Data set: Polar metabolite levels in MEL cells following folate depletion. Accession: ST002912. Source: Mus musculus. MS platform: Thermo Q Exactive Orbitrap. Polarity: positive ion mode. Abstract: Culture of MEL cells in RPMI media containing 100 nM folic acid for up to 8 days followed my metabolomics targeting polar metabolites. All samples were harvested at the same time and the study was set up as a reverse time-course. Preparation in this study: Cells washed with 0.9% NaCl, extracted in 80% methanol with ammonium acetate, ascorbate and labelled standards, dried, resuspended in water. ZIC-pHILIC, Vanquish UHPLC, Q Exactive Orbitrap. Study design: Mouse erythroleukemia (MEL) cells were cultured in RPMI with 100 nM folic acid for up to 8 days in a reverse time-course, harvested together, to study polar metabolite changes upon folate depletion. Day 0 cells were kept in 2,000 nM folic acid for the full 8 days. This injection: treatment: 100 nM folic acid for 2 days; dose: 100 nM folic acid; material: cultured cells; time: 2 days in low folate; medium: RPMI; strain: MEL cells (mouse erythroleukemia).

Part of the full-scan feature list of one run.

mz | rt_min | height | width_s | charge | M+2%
784.583 | 1.64 | 3.3e7 | 14 | - | -
808.583 | 1.64 | 2.5e7 | 13 | 1 | -
782.567 | 1.64 | 2.0e7 | 13 | 1 | -
806.567 | 1.64 | 1.7e7 | 11 | 1 | -
436.341 | 1.64 | 1.4e7 | 10 | 1 | -
810.597 | 1.64 | 1.2e7 | 14 | 1 | -
780.552 | 1.64 | 1.1e7 | 13 | 1 | -
768.588 | 1.64 | 8.1e6 | 16 | 1 | -
757.555 | 1.64 | 6.5e6 | 14 | - | -
794.603 | 1.64 | 6.4e6 | 13 | 1 | -
766.536 | 1.64 | 5.9e6 | 14 | 1 | -
792.588 | 1.64 | 4.9e6 | 11 | 1 | -
81.394 | 1.64 | 4.7e6 | 7 | - | -
804.552 | 1.64 | 4.6e6 | 10 | 1 | -
771.606 | 1.64 | 4.4e6 | 19 | - | -
84.508 | 1.64 | 4.3e6 | 6 | - | -
740.521 | 1.64 | 4.1e6 | 16 | 1 | -
830.568 | 1.64 | 3.5e6 | 10 | 1 | -
742.573 | 1.64 | 3.3e6 | 16 | - | -
796.618 | 1.64 | 3.3e6 | 17 | 1 | -
766.572 | 1.64 | 3.1e6 | 11 | 1 | -
778.536 | 1.64 | 2.6e6 | 13 | 1 | -
856.582 | 1.64 | 2.0e6 | 10 | 1 | -
84.396 | 1.64 | 1.9e6 | 14 | - | -
742.535 | 1.64 | 1.9e6 | 16 | 1 | -
792.550 | 1.64 | 1.8e6 | 11 | 1 | -
728.521 | 1.64 | 1.8e6 | 13 | 1 | -
755.539 | 1.64 | 1.7e6 | 16 | - | -
818.603 | 1.64 | 1.6e6 | 13 | 1 | -
692.521 | 1.64 | 1.5e6 | 17 | - | -
81.393 | 1.64 | 1.4e6 | 10 | - | -
82.955 | 1.64 | 1.2e6 | 7 | - | -
774.561 | 1.64 | 1.1e6 | 10 | 1 | -
802.592 | 1.64 | 1.1e6 | 13 | - | -
730.537 | 1.67 | 2.6e7 | 13 | 1 | -
391.283 | 1.67 | 2.3e7 | 10 | 1 | -
770.567 | 1.67 | 1.8e6 | 17 | - | -
821.622 | 1.67 | 1.5e6 | 10 | 1 | 30
748.546 | 1.67 | 1.1e6 | 10 | - | -
760.582 | 1.69 | 1.1e8 | 20 | 1 | 12
732.552 | 1.69 | 1.1e8 | 16 | 1 | 13
758.567 | 1.69 | 9.8e7 | 16 | 1 | -
704.521 | 1.69 | 2.6e7 | 14 | 1 | -
785.586 | 1.69 | 1.6e7 | 16 | - | -
706.536 | 1.69 | 1.5e7 | 17 | 1 | 11
756.552 | 1.69 | 1.3e7 | 14 | - | -
770.603 | 1.69 | 1.0e7 | 16 | - | -
772.583 | 1.69 | 9.4e6 | 19 | 1 | 27
718.537 | 1.69 | 5.8e6 | 16 | 1 | 25
84.285 | 1.69 | 4.4e6 | 10 | - | -
754.536 | 1.69 | 3.7e6 | 14 | - | -
776.579 | 1.69 | 3.6e6 | 13 | 1 | 7
716.557 | 1.69 | 3.0e6 | 19 | 1 | -
81.505 | 1.69 | 2.1e6 | 14 | - | -
702.506 | 1.69 | 2.1e6 | 13 | 1 | -
813.618 | 1.69 | 1.7e6 | 20 | - | -
743.577 | 1.69 | 1.7e6 | 17 | - | -
733.590 | 1.69 | 1.6e6 | 14 | - | -
716.521 | 1.69 | 1.5e6 | 16 | - | -
724.526 | 1.69 | 1.4e6 | 16 | - | -
84.283 | 1.69 | 1.2e6 | 10 | - | -
87.175 | 1.69 | 1.2e6 | 10 | - | -
752.519 | 1.69 | 1.1e6 | 14 | - | -
796.581 | 1.69 | 1.1e6 | 14 | 1 | -
78.279 | 1.69 | 1.1e6 | 14 | - | -
798.597 | 1.69 | 9.6e5 | 20 | - | -
786.598 | 1.71 | 8.5e7 | 19 | 1 | 14
746.604 | 1.71 | 3.5e7 | 20 | 1 | 11
718.573 | 1.71 | 2.5e7 | 17 | 1 | 15
744.589 | 1.71 | 2.1e7 | 19 | 1 | -
772.619 | 1.71 | 1.4e7 | 21 | 1 | 26
746.568 | 1.71 | 1.2e7 | 19 | 1 | 12
678.505 | 1.71 | 1.2e7 | 14 | 1 | 9
744.553 | 1.71 | 6.0e6 | 17 | 1 | -
692.557 | 1.71 | 3.9e6 | 17 | 1 | -
87.399 | 1.71 | 3.6e6 | 11 | - | -
399.250 | 1.71 | 3.2e6 | 10 | 1 | 5
814.630 | 1.71 | 2.9e6 | 20 | 1 | -
690.541 | 1.71 | 2.2e6 | 17 | 1 | -
84.620 | 1.71 | 2.2e6 | 17 | - | -
676.489 | 1.71 | 2.1e6 | 14 | 1 | -
338.341 | 1.71 | 2.0e6 | 11 | 1 | -
701.557 | 1.71 | 1.6e6 | 17 | - | -
87.511 | 1.71 | 1.6e6 | 19 | - | -
800.614 | 1.71 | 1.5e6 | 21 | 1 | -
434.383 | 1.71 | 1.5e6 | 13 | 1 | -
82.955 | 1.71 | 1.5e6 | 4 | - | -
752.556 | 1.71 | 1.2e6 | 17 | 1 | -
771.570 | 1.71 | 1.1e6 | 14 | - | -
690.505 | 1.71 | 1.0e6 | 17 | - | -
703.573 | 1.74 | 3.5e6 | 21 | 1 | -
732.587 | 1.74 | 2.9e6 | 16 | - | -
84.507 | 1.74 | 1.1e6 | 21 | - | -
87.398 | 1.74 | 1.0e6 | 29 | - | -
376.258 | 1.74 | 6.1e6 | 13 | 1 | -
408.367 | 1.74 | 4.1e6 | 14 | 1 | 5
391.341 | 1.74 | 2.0e6 | 15 | 1 | -
393.285 | 1.76 | 3.2e7 | 13 | 1 | 3
421.316 | 1.76 | 1.5e7 | 12 | 1 | 3
436.399 | 1.76 | 4.3e6 | 20 | 1 | -
